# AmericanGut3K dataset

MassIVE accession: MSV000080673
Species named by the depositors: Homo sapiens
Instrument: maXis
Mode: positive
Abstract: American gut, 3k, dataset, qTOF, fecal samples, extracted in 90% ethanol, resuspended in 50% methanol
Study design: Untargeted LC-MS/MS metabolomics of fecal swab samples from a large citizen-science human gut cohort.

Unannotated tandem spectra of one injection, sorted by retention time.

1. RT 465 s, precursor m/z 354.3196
331.3019 100
354.3203 54
313.2918 43
332.3052 28
131.0879 18
117.0743 17
295.2802 14
333.2973 12
271.2426 11
95.0152 10
275.2395 9
314.2901 9
105.0565 8
145.1055 7
310.3079 7
311.2827 7
187.1568 6
107.0564 6
218.9120 6
85.0467 6
197.1379 6
331.9218 6
283.2412 6
315.2838 6
75.0242 5
130.0734 5
89.0412 5
78.0097 5
115.0603 5
87.0249 5
148.0821 5
331.7186 5
308.9972 4
290.8003 4
295.8675 4
296.2795 4

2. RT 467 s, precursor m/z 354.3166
331.3028 100
354.3165 32
332.3068 24
313.2880 14
95.0153 13
314.2973 9
121.0661 8
349.3193 7
107.0509 7
331.2532 6
147.0900 6
211.9681 5
294.2673 5
161.1033 5
77.0076 5
339.0264 5
131.0877 5
159.1193 5
79.0178 5
140.0588 4
149.1010 4
333.3171 4
245.2297 4
209.1573 4
229.2092 4
334.3211 4
102.0369 4
111.1209 4
117.0729 4
228.2427 4

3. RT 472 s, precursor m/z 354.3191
331.3031 100
354.3177 40
77.0039 23
313.2873 21
332.3042 12
95.0162 9
163.1147 9
331.2605 9
165.8288 8
296.2855 8
333.2952 7
314.3079 7
229.2197 6
113.0743 6
189.1684 6
294.1377 6
75.0226 5
285.2688 5
333.3193 5
148.0817 5
311.2862 5
139.1499 5
250.2602 5
194.0172 5
80.9981 5
101.0432 4
167.1458 4
107.0528 4
131.0892 4
329.3114 4
338.3437 4
295.2791 4

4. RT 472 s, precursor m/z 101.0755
101.0708 100
100.0747 16
99.8587 6

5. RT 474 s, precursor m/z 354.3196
331.3034 100
354.3195 36
313.2927 23
332.3147 22
77.0043 13
131.0870 11
349.3094 10
127.0929 10
113.0773 9
115.0597 7
147.0780 6
117.0725 6
314.2972 6
111.0585 5
136.0854 5
83.0853 4
313.2619 4
245.2240 4

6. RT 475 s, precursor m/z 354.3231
331.3026 100
354.3206 53
313.2890 16
332.3132 15
117.0710 12
77.0056 10
131.0905 10
349.3189 10
113.0783 8
267.2962 7
333.3146 7
75.0244 7
85.0492 7
157.0391 6
165.1101 6
206.1451 6
87.0244 5
89.0419 5
135.0841 5
159.0466 5
251.2627 5
99.0613 5
147.0822 5
313.3208 5
95.0159 4
336.2482 4
133.0889 4
107.0319 4
139.1468 4
149.0981 4

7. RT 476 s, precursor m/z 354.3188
331.3042 100
354.3198 78
313.2898 30
332.3099 18
131.0910 14
95.0144 11
145.1089 10
333.3056 10
295.2768 9
99.0616 8
349.3146 8
147.0880 7
77.0053 7
329.2854 6
111.1191 6
129.0751 6
75.0279 5
161.0950 5
334.6848 5
128.0957 5
85.1018 4
199.1412 4

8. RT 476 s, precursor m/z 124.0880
124.0869 100
83.0609 5
108.0647 2

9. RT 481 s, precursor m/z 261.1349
261.1311 100
178.0893 5
232.8688 5

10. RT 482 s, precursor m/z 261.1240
164.0962 100
149.0838 94
174.0765 88
215.1231 71
125.0809 59

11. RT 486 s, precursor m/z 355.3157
331.3007 100
332.3048 34
75.0264 26
77.0057 21
117.0756 20
99.0614 16
149.0984 15
147.0824 14
313.3038 12
113.0779 12
131.0872 11
314.2985 10
111.0617 10
333.3050 10
350.3426 9
102.0363 8
349.3052 8
167.9915 8
101.0397 7
111.1312 7
116.0577 7
188.9064 7
98.1005 7
105.0496 7
338.3446 7
339.3608 7
353.2779 7
97.0142 7
145.1055 7
97.0452 6
127.0926 6
121.0695 6
137.1299 6
152.0046 6
163.1194 6
198.0517 6

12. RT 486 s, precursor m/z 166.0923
124.0878 100
148.0874 9
125.0915 4
126.1043 4

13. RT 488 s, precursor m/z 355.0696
331.3021 100
313.2928 28
332.3086 22
296.2994 14
149.0994 13
331.2573 12
353.2920 12
340.8434 11
79.0209 10
165.0895 10
293.0130 10
77.0062 10
95.0477 10
107.0522 10
129.0716 10
208.9104 10
142.1094 10
148.0800 9
269.0060 9
337.3087 9
355.0725 9
131.0903 8
191.1432 8
295.2537 8
119.0882 8
145.1075 8
333.2966 8
211.0509 7
339.3434 7
251.2761 7
111.0619 6
155.1046 6
157.1051 6
224.1094 6
353.2548 6
314.2954 6

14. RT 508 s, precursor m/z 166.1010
166.0980 100
124.0863 59
84.0466 12
83.9302 3
125.0531 3
123.0683 2
138.0918 2
142.9556 2
123.1178 2

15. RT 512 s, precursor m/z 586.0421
586.0452 100
558.0156 44
227.9237 11
124.0863 10
309.9545 10
299.2309 9
519.4681 8
584.3741 8
268.9889 8
373.9764 8
424.7397 7
282.2805 7
186.9607 6
550.8873 6
557.7778 6
185.0891 6
210.9276 6
208.9640 6
269.1375 6
498.3345 6
551.4105 6
201.9914 5
274.9399 5
283.0726 5
485.3045 5
493.8041 5
567.5020 5
382.7439 5
558.9589 5
223.9377 5
245.9964 5
268.9320 5
295.9553 5
331.8539 5
347.9702 5
393.8025 5

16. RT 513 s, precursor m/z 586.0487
586.0442 100
558.0129 61
584.4384 19
559.0162 11
245.9361 10
411.9783 9
126.0665 9
357.3128 8
298.8231 8
331.0032 8
494.0278 8
243.9370 8
265.1710 7
286.1473 7
583.2016 7
278.9540 6
393.9742 6
270.9381 6
534.7614 6
562.9118 6
375.1926 5
417.0159 5
584.3412 5
89.0606 5
123.0537 5
167.9992 5
288.9391 5
370.7908 5
201.9438 5
388.0284 5
582.8760 5
288.9943 5
480.2558 5
537.5194 5
413.9759 4
527.7898 4

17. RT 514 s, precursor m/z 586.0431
586.0500 100
558.0168 46
455.9834 16
476.0034 11
329.9732 11
115.0751 10
227.9214 8
191.1823 8
336.9720 8
582.8704 8
143.0868 7
89.0616 7
267.9440 7
559.0348 7
182.9745 7
283.9572 7
287.9699 7
310.9398 7
204.9679 6
233.1741 6
281.2905 6
473.2126 6
547.5245 6
214.9989 6
324.3239 6
274.9913 6
212.2363 5
315.0903 5
336.1986 5
148.0482 5
350.3434 5
412.3371 5
503.0446 5
560.0219 5
309.9413 4
349.9688 4

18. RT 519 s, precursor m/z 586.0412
558.0145 100
285.9602 45
208.9635 39
332.9404 24
202.9628 23
347.9145 23
353.2675 22
226.9720 21
274.9313 21
582.3487 21
80.9402 21
103.1033 21
137.1000 21
331.9678 21
467.9229 21
571.1020 20
289.2833 19
186.9654 19
230.9216 19
243.9373 19
146.9147 18
352.7938 18
475.9800 17
167.1801 17
227.9284 16
309.9444 16
472.2657 16
523.5183 16
225.9218 15
266.9901 15
413.9792 15
559.0140 15
246.9231 14
323.1406 14
583.5400 13
519.0707 13

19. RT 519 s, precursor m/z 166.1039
124.0872 100
125.0865 18
125.0758 15
148.0865 7

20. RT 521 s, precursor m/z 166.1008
166.0969 100
124.0879 78
148.0855 7
125.0902 6
125.0686 5
84.0488 4
117.0587 4

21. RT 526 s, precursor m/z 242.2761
85.1012 100
198.2242 48
159.0089 42
207.8924 42
93.0683 40
226.1832 35
190.0900 33

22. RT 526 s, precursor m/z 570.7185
570.7205 100
190.8995 11
567.5732 10
566.5801 9
255.1152 9
132.0990 8
175.1257 8
406.0571 8
233.1794 8
234.0627 8
215.1442 8
283.2810 8
429.2857 8
528.3597 8
550.3798 8
302.1677 7
310.3115 7
158.0589 7
250.9970 7
269.0799 7
302.3054 7
276.1069 7
505.3344 7
363.9822 6
490.0026 6
559.3527 6
240.0104 6

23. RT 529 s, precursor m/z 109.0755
109.0766 100
96.0093 16

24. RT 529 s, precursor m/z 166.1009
166.0975 100
124.0866 79
125.0761 7
148.0819 5
84.0440 5
150.0652 3

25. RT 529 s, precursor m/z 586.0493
586.0454 100
558.0175 45
475.9909 30
243.9399 15
252.9300 15
494.0058 15
559.0247 14
455.9919 14
582.8636 13
226.9205 13
246.9242 13
250.8585 12
570.3962 11
175.1270 8
226.9752 8
264.9323 8
302.1509 8
351.9561 8
290.8872 8
447.1062 8
245.9417 7
281.1750 7
565.8793 7
329.9657 7
495.9763 7
208.9701 7
227.9224 7
388.8952 7
485.3373 7
582.3547 7
282.2811 6
369.9564 6
439.3368 6
511.2227 6
583.2984 6
289.9408 6

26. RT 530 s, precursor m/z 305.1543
305.1575 100
91.0539 11
213.2391 8
248.7948 6
303.3074 4
180.0728 4
288.0794 4
281.9092 4
303.1319 4
212.2394 3

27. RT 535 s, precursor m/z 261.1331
261.1309 100
135.0979 6
205.1183 6
249.9051 6
245.9658 5
259.1134 4
227.9736 4

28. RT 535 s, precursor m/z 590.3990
590.4025 100
310.3092 75
190.9068 19
587.2289 15
186.1268 13
587.5519 13
215.1408 13
205.1584 12
247.8250 12
423.0375 12
587.0479 12
195.0106 12
588.0623 11
181.9513 10
274.9571 10
336.1129 10
231.1190 10
175.1006 9
329.2292 9
329.2846 9
470.3490 9
585.4707 9
159.1177 9
587.4041 9
81.0323 9
171.0528 9
186.0690 9
525.3444 9
209.0169 8
266.9339 8
308.2841 8
588.4608 8
269.0887 8
384.7339 8
559.0115 8

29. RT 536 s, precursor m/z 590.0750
310.3102 100
587.5424 58
559.0214 53
311.3148 43
247.8353 36
309.3266 36
118.0998 35
115.0641 30
327.3391 30
351.2276 25
233.1769 24
183.8301 23
510.9498 23
262.8239 22
231.1270 22
248.9832 22
292.1641 22
81.0310 21
175.1328 21
307.1044 21
143.0819 20
272.1156 20
351.0113 20
476.9971 20
243.9438 19
272.9156 19
287.9435 19
423.2111 19
588.5629 19
202.9775 18
588.3978 17

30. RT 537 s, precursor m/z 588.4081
558.0083 100
586.0541 93
212.9123 42
267.1763 41
273.1889 39
99.0808 38
244.1803 37
175.1380 35
233.1760 27
310.3067 27
87.0404 25
387.2274 24
270.8170 23
419.1130 20
455.9810 20
543.0906 20
293.0069 18
117.0906 18
143.9736 16
190.8923 16
585.2924 16
188.9113 16
245.9363 16
413.9757 16
510.9418 16
585.0287 16

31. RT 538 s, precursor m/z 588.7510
586.0523 100
558.0200 65
186.1247 29
310.3089 26
162.9634 23
175.1275 21
248.1648 19
559.0031 19
279.2046 17
393.9713 16
586.4493 15
246.9277 15
309.9468 15
446.2911 15
227.9864 14
268.8208 14
368.7917 14
229.1523 14
584.0754 13
244.1717 13
268.9277 13
269.9357 13
276.9915 13
228.9115 12
329.9505 12
331.2293 12
225.0990 12
495.3287 12
546.3397 12
207.2165 12
279.1178 12
303.2776 12
329.9775 12
526.1105 11
585.0692 11

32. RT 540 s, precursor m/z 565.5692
282.2780 100
310.3085 86
175.1328 47
117.0900 36
311.3143 24
299.3054 23
327.3335 21
281.2909 20
283.2813 19
563.3865 18
108.0831 14
233.1686 13
562.3323 13
309.3218 10
328.3565 10
195.1438 10
497.2527 9
146.1113 8
562.4855 8
101.0757 7
211.1294 7
504.9178 7
251.1859 7
546.8566 7
111.1135 6
309.0062 6
145.0498 6
99.0433 6
190.8905 6
97.1030 6
162.9073 6
407.3100 6
494.0006 6
562.8618 6
81.0245 5
349.1874 5

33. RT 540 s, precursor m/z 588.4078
586.0505 100
558.0146 44
455.9904 34
215.1488 25
175.1354 22
531.2443 20
433.9748 19
288.9369 17
87.0491 16
257.1638 15
494.0172 15
115.0737 15
351.9379 15
475.9854 13
182.9733 13
211.0429 12
168.0346 11
244.1659 11
248.9064 11
287.9482 11
314.9865 11
407.2739 11
191.9587 10
201.9654 10
267.9345 10
371.9634 10
545.2317 10
151.1167 9
198.0390 9
274.9274 9
334.9304 9

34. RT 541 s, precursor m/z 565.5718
565.5669 100
310.3111 81
282.2785 67
327.3379 22
283.2853 19
311.3164 17
299.3062 15
563.3793 12
117.0961 10
175.1342 8
101.0955 8
233.1734 8
281.2961 8
291.2151 7
191.8945 6
427.3142 6
195.1500 6
309.3258 5
562.3097 5
79.0663 5
87.0448 5
108.0835 5
159.0579 5
146.1116 4
157.1256 4
507.3391 4
549.5575 4
301.3115 4
310.8171 4
190.9006 4
328.3396 4
177.1692 3
231.1610 3
312.3367 3
124.0864 3

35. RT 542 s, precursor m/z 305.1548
305.1549 100
303.1734 17
303.1454 17
91.0594 9
136.0967 9
184.1164 8
266.2887 8
213.2384 7
194.0609 7
113.0622 7
177.0640 4

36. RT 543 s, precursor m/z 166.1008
166.0980 100
124.0874 71
125.0791 4
149.0911 4
126.0757 3
123.1041 3
148.0852 3

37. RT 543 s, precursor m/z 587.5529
587.5476 100
586.0467 46
558.0113 25
175.1363 16
215.1504 12
475.1763 9
117.0942 8
190.8989 7
204.1527 7
407.2305 6
146.1029 6
267.9444 6
123.0972 5
253.2027 5
585.9305 5
186.1214 5
247.8261 5
152.9929 5
157.1192 5
168.0385 5
349.9648 4
477.1910 4
574.1223 4
299.1465 4
323.2393 4
476.2125 4
585.0418 4
244.1631 4
244.9209 4
421.1248 4
475.9905 4

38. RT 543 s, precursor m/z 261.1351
261.1326 100
175.0938 11
177.0793 8
203.0390 8
120.0169 7
205.1555 7
80.9491 6
163.0867 6
259.2047 6
189.0950 5
199.1465 5
141.0741 5
244.1732 5
219.0720 5

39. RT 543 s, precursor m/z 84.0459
84.0452 100
83.0594 12

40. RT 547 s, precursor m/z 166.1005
166.0978 100
124.0862 84
125.0829 15
84.0462 7
123.0696 5
149.0701 4
